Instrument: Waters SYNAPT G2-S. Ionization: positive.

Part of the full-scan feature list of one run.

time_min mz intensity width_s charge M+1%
0.12 195.912 2.9e2 8 - -
0.34 116.976 5.0e2 12 - -
0.41 129.139 4.2e3 3 - -
0.41 112.113 2.0e3 3 - -
0.43 308.218 3.4e3 4 - -
0.43 146.165 1.6e3 5 - -
0.44 189.047 4.3e3 3 - -
0.44 143.042 4.0e3 4 - -
0.44 124.036 3.2e3 3 - -
0.44 274.946 5.6e2 5 - -
0.46 126.973 3.6e3 3 - -
0.46 144.992 2.0e3 10 - -
0.46 125.987 6.2e2 3 - -
0.49 347.121 4.0e3 3 - -
0.49 189.160 3.2e3 3 - -
0.55 689.209 6.2e3 5 1 28
0.55 160.097 2.9e3 4 - -
0.55 203.052 1.0e3 5 - -
0.55 157.061 9.0e2 10 - -
0.57 141.066 6.0e3 7 - -
0.57 110.072 5.2e3 4 - -
0.57 129.103 3.7e3 5 - -
0.57 102.055 3.6e3 4 - -
0.57 156.077 2.9e3 5 - -
0.57 125.071 2.9e3 9 - -
0.57 174.113 2.3e3 4 - -
0.57 277.090 1.4e3 6 - -
0.57 172.108 1.2e3 6 - -
0.57 293.063 1.1e3 5 - -
0.57 266.122 7.6e2 6 - -
0.57 206.102 5.8e2 5 - -
0.59 187.108 4.7e3 5 - -
0.59 245.113 4.2e3 5 - -
0.59 132.066 3.8e3 5 - -
0.59 260.113 3.7e3 3 - -
0.59 152.082 3.4e3 5 - -
0.59 291.155 2.5e3 3 - -
0.59 112.076 1.7e3 10 - -
0.59 247.129 1.6e3 7 - -
0.59 351.176 1.5e3 3 - -
